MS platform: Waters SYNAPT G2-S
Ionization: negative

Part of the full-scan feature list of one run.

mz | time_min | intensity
727.396 | 9.83 | 1.1e3
445.133 | 9.83 | 9.3e2
937.489 | 9.83 | 8.5e2
933.491 | 9.83 | 5.8e2
510.284 | 9.85 | 2.5e3
277.217 | 9.85 | 2.1e3
874.489 | 9.85 | 1.8e3
850.443 | 9.85 | 1.6e3
789.382 | 9.85 | 9.2e2
851.464 | 9.85 | 8.9e2
796.580 | 9.85 | 8.8e2
935.466 | 9.85 | 7.4e2
716.576 | 9.85 | 7.2e2
796.429 | 9.85 | 7.0e2
876.567 | 9.85 | 5.7e2
221.155 | 9.87 | 3.3e3
321.210 | 9.87 | 3.2e3
954.538 | 9.87 | 2.8e3
926.493 | 9.87 | 1.9e3
430.296 | 9.87 | 1.3e3
927.512 | 9.87 | 1.3e3
417.214 | 9.87 | 1.3e3
847.530 | 9.87 | 1.1e3
868.465 | 9.87 | 1.0e3
888.450 | 9.87 | 7.8e2
857.606 | 9.87 | 7.8e2
820.431 | 9.87 | 6.3e2
997.510 | 9.89 | 2.9e3
909.494 | 9.89 | 2.8e3
943.499 | 9.89 | 1.4e3
859.487 | 9.89 | 1.1e3
924.512 | 9.89 | 1.0e3
1015.520 | 9.89 | 1.0e3
995.504 | 9.89 | 9.6e2
748.568 | 9.89 | 7.4e2
818.505 | 9.89 | 7.4e2
474.285 | 9.89 | 6.6e2
715.510 | 9.89 | 6.2e2
696.372 | 9.89 | 6.0e2
602.218 | 9.91 | 3.4e3
439.273 | 9.91 | 2.0e3
480.304 | 9.91 | 1.9e3
980.503 | 9.91 | 1.7e3
305.247 | 9.91 | 1.3e3
900.495 | 9.91 | 1.0e3
906.501 | 9.91 | 6.0e2
819.494 | 9.91 | 5.7e2
293.211 | 9.93 | 4.1e3
611.229 | 9.93 | 1.8e3
492.309 | 9.93 | 6.6e2
590.345 | 9.95 | 3.3e3
850.557 | 9.95 | 3.2e3
862.437 | 9.95 | 2.0e3
984.534 | 9.95 | 1.8e3
483.300 | 9.95 | 1.3e3
935.516 | 9.95 | 1.3e3
523.308 | 9.95 | 1.1e3
821.444 | 9.95 | 9.6e2
867.513 | 9.95 | 9.1e2
775.402 | 9.95 | 8.1e2
863.552 | 9.95 | 7.5e2
399.187 | 9.95 | 7.2e2
919.477 | 9.95 | 7.1e2
721.357 | 9.95 | 6.8e2
895.478 | 9.95 | 6.5e2
897.482 | 9.95 | 6.4e2
536.371 | 9.95 | 6.1e2
614.335 | 9.97 | 2.4e3
807.429 | 9.97 | 1.6e3
772.519 | 9.97 | 1.4e3
902.508 | 9.97 | 1.4e3
596.393 | 9.97 | 9.4e2
680.374 | 9.97 | 8.1e2
935.503 | 9.97 | 8.0e2
777.417 | 9.97 | 7.4e2
906.464 | 9.97 | 7.2e2
692.375 | 9.97 | 6.1e2
849.457 | 9.98 | 1.7e3
751.401 | 9.98 | 1.4e3
921.495 | 9.98 | 1.3e3
923.479 | 9.98 | 1.0e3
904.516 | 9.98 | 9.4e2
894.489 | 9.98 | 9.2e2
892.509 | 9.98 | 9.0e2
880.510 | 9.98 | 7.4e2
466.306 | 9.98 | 7.4e2
925.492 | 10.00 | 3.0e3
801.547 | 10.00 | 1.9e3
343.228 | 10.00 | 1.8e3
910.498 | 10.00 | 1.3e3
905.502 | 10.00 | 1.1e3
638.330 | 10.00 | 1.1e3
508.305 | 10.00 | 1.0e3
579.330 | 10.00 | 7.4e2
978.487 | 10.00 | 6.9e2
687.543 | 10.00 | 6.9e2
835.424 | 10.00 | 6.7e2
854.491 | 10.00 | 5.7e2
955.541 | 10.02 | 1.1e3
736.517 | 10.02 | 1.0e3
792.394 | 10.02 | 6.8e2
880.600 | 10.02 | 5.8e2
665.349 | 10.03 | 1.5e3
522.320 | 10.03 | 1.4e3
946.493 | 10.03 | 1.2e3
833.443 | 10.03 | 1.2e3
776.597 | 10.03 | 1.1e3
796.523 | 10.03 | 1.1e3
891.521 | 10.03 | 1.0e3
822.447 | 10.03 | 9.7e2
680.341 | 10.03 | 8.6e2
624.348 | 10.03 | 7.6e2
983.527 | 10.05 | 3.7e3
435.250 | 10.05 | 1.9e3
926.501 | 10.05 | 1.8e3
610.331 | 10.05 | 1.6e3
763.403 | 10.05 | 1.2e3
335.226 | 10.05 | 1.1e3
734.383 | 10.05 | 6.0e2
839.436 | 10.05 | 5.5e2
891.485 | 10.07 | 3.2e3
979.499 | 10.07 | 2.8e3
429.296 | 10.07 | 1.4e3
935.539 | 10.07 | 1.3e3
922.494 | 10.07 | 1.1e3
497.288 | 10.07 | 9.4e2
353.215 | 10.07 | 9.1e2
305.247 | 10.07 | 8.6e2
624.313 | 10.07 | 8.5e2
650.364 | 10.07 | 8.0e2
876.527 | 10.07 | 7.8e2
877.469 | 10.07 | 7.2e2
853.484 | 10.07 | 7.1e2
723.503 | 10.07 | 7.0e2
1011.485 | 10.07 | 6.7e2
991.534 | 10.07 | 4.9e2
530.323 | 10.10 | 2.9e3
391.225 | 10.10 | 2.6e3
867.464 | 10.10 | 2.1e3
945.495 | 10.10 | 1.5e3
999.523 | 10.10 | 1.2e3
567.328 | 10.10 | 9.6e2
860.494 | 10.10 | 9.4e2
626.330 | 10.10 | 8.2e2
549.319 | 10.10 | 7.9e2
887.444 | 10.10 | 7.0e2
816.442 | 10.10 | 6.4e2
819.425 | 10.10 | 6.2e2
841.448 | 10.10 | 5.6e2
769.501 | 10.10 | 4.6e2
952.542 | 10.11 | 3.0e3
409.236 | 10.11 | 1.6e3
765.418 | 10.11 | 8.7e2
863.543 | 10.11 | 8.4e2
694.355 | 10.11 | 8.3e2
889.459 | 10.11 | 8.0e2
742.386 | 10.11 | 6.1e2
722.388 | 10.11 | 5.6e2
448.282 | 10.13 | 2.1e3
927.541 | 10.13 | 1.8e3
872.536 | 10.13 | 1.5e3
733.374 | 10.13 | 9.6e2
862.510 | 10.13 | 8.4e2
796.511 | 10.13 | 7.2e2
860.486 | 10.13 | 6.6e2
818.569 | 10.15 | 5.0e2
477.281 | 10.15 | 4.9e2
664.345 | 10.17 | 3.9e3
576.223 | 10.17 | 2.2e3
953.557 | 10.17 | 1.4e3
718.357 | 10.17 | 9.6e2
869.472 | 10.17 | 7.4e2
678.361 | 10.18 | 3.4e3
814.561 | 10.18 | 3.3e3
530.301 | 10.18 | 2.4e3
735.370 | 10.18 | 1.7e3
816.573 | 10.18 | 1.2e3
880.518 | 10.18 | 9.7e2
952.510 | 10.18 | 8.3e2
887.451 | 10.18 | 8.2e2
863.487 | 10.18 | 6.9e2
961.487 | 10.20 | 1.4e3
892.524 | 10.20 | 1.0e3
638.367 | 10.20 | 7.9e2
796.535 | 10.20 | 7.9e2
933.489 | 10.20 | 7.3e2
638.275 | 10.22 | 3.8e3
893.487 | 10.22 | 1.4e3
825.550 | 10.22 | 9.6e2
890.466 | 10.22 | 9.2e2
889.471 | 10.22 | 7.0e2
777.414 | 10.22 | 5.0e2
494.361 | 10.23 | 1.6e3
970.552 | 10.23 | 1.6e3
331.264 | 10.23 | 1.4e3
910.496 | 10.23 | 1.3e3
907.524 | 10.23 | 1.3e3
925.527 | 10.23 | 6.8e2
951.504 | 10.25 | 1.8e3
789.416 | 10.25 | 1.4e3
387.218 | 10.25 | 1.0e3
926.524 | 10.25 | 8.6e2
279.233 | 10.25 | 8.1e2
973.526 | 10.25 | 8.0e2
1025.463 | 10.25 | 7.0e2
840.439 | 10.25 | 6.2e2
887.427 | 10.25 | 5.7e2
810.550 | 10.25 | 5.4e2
502.293 | 10.28 | 3.1e3
851.560 | 10.28 | 1.9e3
905.499 | 10.28 | 1.4e3
916.521 | 10.28 | 1.3e3
419.156 | 10.28 | 9.6e2
901.498 | 10.28 | 8.0e2
618.341 | 10.28 | 6.6e2
796.581 | 10.28 | 6.2e2
919.485 | 10.28 | 5.7e2
943.496 | 10.28 | 5.5e2
917.534 | 10.30 | 1.8e3
595.234 | 10.30 | 1.6e3
624.350 | 10.30 | 1.4e3
307.221 | 10.30 | 1.2e3
935.550 | 10.30 | 9.5e2
895.478 | 10.30 | 9.1e2
903.485 | 10.30 | 8.6e2
763.403 | 10.30 | 8.0e2
971.554 | 10.30 | 7.4e2
927.511 | 10.30 | 7.4e2
911.503 | 10.30 | 6.7e2
746.560 | 10.30 | 5.5e2
622.335 | 10.31 | 3.1e3
907.480 | 10.31 | 2.9e3
295.228 | 10.31 | 1.9e3
880.597 | 10.31 | 1.7e3
521.287 | 10.31 | 1.4e3
134.895 | 10.31 | 1.3e3
891.523 | 10.31 | 1.2e3
962.486 | 10.31 | 1.2e3
832.506 | 10.31 | 1.1e3
823.438 | 10.31 | 8.3e2
839.431 | 10.31 | 7.0e2
764.401 | 10.31 | 6.5e2
715.507 | 10.31 | 6.0e2
855.500 | 10.33 | 3.4e3
872.534 | 10.33 | 2.1e3
915.520 | 10.33 | 2.0e3
732.371 | 10.33 | 1.7e3
850.470 | 10.33 | 1.6e3
706.390 | 10.33 | 1.2e3
822.424 | 10.33 | 1.2e3
775.552 | 10.33 | 1.1e3
893.535 | 10.33 | 9.8e2
840.453 | 10.33 | 9.6e2
848.538 | 10.33 | 9.4e2
896.482 | 10.33 | 8.8e2
968.469 | 10.33 | 8.0e2
886.491 | 10.33 | 7.6e2
797.536 | 10.33 | 7.5e2
552.330 | 10.33 | 7.4e2
636.350 | 10.33 | 7.2e2
751.544 | 10.33 | 5.9e2
937.525 | 10.33 | 5.6e2
660.352 | 10.33 | 5.4e2
875.489 | 10.35 | 3.8e3
704.376 | 10.35 | 2.6e3
892.487 | 10.35 | 1.9e3
935.529 | 10.35 | 1.4e3
845.429 | 10.35 | 1.3e3
662.330 | 10.35 | 1.3e3
820.516 | 10.35 | 1.3e3
935.506 | 10.35 | 1.2e3
455.314 | 10.35 | 1.2e3
580.361 | 10.35 | 1.1e3
811.531 | 10.35 | 9.5e2
720.370 | 10.35 | 9.2e2
632.355 | 10.35 | 8.9e2
944.479 | 10.35 | 8.1e2
837.537 | 10.35 | 7.6e2
463.283 | 10.35 | 7.0e2
708.244 | 10.35 | 6.0e2
628.233 | 10.37 | 3.6e3
876.479 | 10.37 | 2.4e3
563.334 | 10.37 | 1.7e3
923.501 | 10.37 | 8.7e2
893.513 | 10.37 | 8.3e2
677.349 | 10.37 | 6.3e2
917.499 | 10.37 | 5.8e2
840.577 | 10.38 | 1.4e3
934.500 | 10.38 | 8.7e2
888.490 | 10.38 | 8.2e2
152.996 | 10.38 | 8.0e2
876.568 | 10.38 | 7.6e2
707.396 | 10.38 | 7.1e2
925.526 | 10.38 | 6.4e2
663.257 | 10.38 | 5.8e2
439.300 | 10.40 | 3.9e3
634.334 | 10.40 | 1.7e3
859.490 | 10.40 | 1.5e3
796.534 | 10.40 | 7.1e2
893.543 | 10.40 | 6.2e2
850.514 | 10.40 | 4.3e2
616.361 | 10.42 | 2.4e3
623.339 | 10.42 | 1.3e3
928.527 | 10.42 | 6.8e2
967.461 | 10.42 | 6.4e2
873.509 | 10.42 | 6.0e2
863.418 | 10.42 | 5.1e2
464.314 | 10.43 | 4.1e3
984.481 | 10.43 | 1.8e3
638.366 | 10.43 | 1.3e3
930.501 | 10.43 | 1.1e3
919.548 | 10.43 | 1.1e3
594.341 | 10.43 | 1.0e3
863.510 | 10.43 | 7.2e2
863.439 | 10.43 | 6.3e2
927.526 | 10.43 | 6.1e2
765.419 | 10.43 | 5.9e2
622.228 | 10.43 | 5.7e2
676.346 | 10.46 | 1.3e3
861.504 | 10.46 | 1.1e3
954.554 | 10.46 | 1.0e3
895.516 | 10.46 | 1.0e3
936.456 | 10.46 | 9.7e2
1009.471 | 10.46 | 9.5e2
1031.439 | 10.46 | 9.1e2
678.398 | 10.46 | 6.7e2
795.505 | 10.46 | 5.4e2
846.517 | 10.46 | 5.4e2
489.275 | 10.48 | 1.7e3
867.526 | 10.48 | 1.4e3
753.419 | 10.48 | 1.0e3
874.490 | 10.48 | 9.3e2
471.266 | 10.48 | 9.1e2
614.268 | 10.48 | 8.0e2
809.512 | 10.48 | 7.7e2
1001.468 | 10.48 | 6.3e2
722.261 | 10.48 | 6.1e2
1049.451 | 10.48 | 5.7e2
762.418 | 10.48 | 5.5e2
255.233 | 10.48 | 5.5e2
876.485 | 10.50 | 2.7e3
933.441 | 10.50 | 2.1e3
961.472 | 10.50 | 1.6e3
929.501 | 10.50 | 1.2e3
720.405 | 10.50 | 7.4e2
764.548 | 10.50 | 7.0e2
418.300 | 10.50 | 6.6e2
666.398 | 10.50 | 6.2e2
758.386 | 10.50 | 6.0e2
662.438 | 10.50 | 5.9e2
321.210 | 10.50 | 5.7e2
1012.487 | 10.50 | 5.4e2
983.468 | 10.51 | 3.7e3
984.457 | 10.51 | 2.1e3
321.239 | 10.51 | 1.7e3
690.360 | 10.51 | 1.0e3
887.486 | 10.51 | 9.9e2
635.339 | 10.51 | 8.4e2
936.514 | 10.51 | 7.9e2
808.396 | 10.51 | 6.6e2
391.252 | 10.51 | 6.4e2
796.582 | 10.51 | 6.1e2
924.515 | 10.51 | 5.3e2
504.309 | 10.53 | 2.4e3
873.457 | 10.53 | 2.2e3
860.493 | 10.53 | 9.5e2
925.505 | 10.53 | 8.0e2
869.476 | 10.53 | 7.0e2
621.369 | 10.53 | 6.1e2
715.505 | 10.53 | 5.8e2
944.473 | 10.53 | 5.6e2
934.532 | 10.55 | 2.4e3
957.440 | 10.55 | 2.4e3
935.453 | 10.55 | 2.1e3
723.501 | 10.55 | 1.4e3
331.231 | 10.55 | 1.4e3
818.509 | 10.55 | 1.0e3
746.386 | 10.55 | 8.2e2
788.515 | 10.55 | 7.3e2
821.534 | 10.55 | 6.8e2
812.515 | 10.55 | 5.9e2
816.432 | 10.55 | 5.8e2
845.517 | 10.55 | 5.3e2
530.286 | 10.57 | 3.3e3
959.454 | 10.57 | 2.1e3
871.442 | 10.57 | 1.1e3
923.490 | 10.57 | 9.6e2
1011.484 | 10.57 | 8.3e2
550.313 | 10.57 | 5.9e2
911.499 | 10.57 | 5.7e2
507.290 | 10.57 | 5.0e2
880.607 | 10.57 | 4.6e2
490.357 | 10.58 | 2.0e3
913.568 | 10.58 | 1.0e3
784.545 | 10.58 | 8.4e2
602.214 | 10.58 | 7.8e2
852.483 | 10.58 | 7.7e2
618.376 | 10.58 | 5.8e2
885.673 | 10.58 | 5.1e2
592.360 | 10.60 | 2.0e3
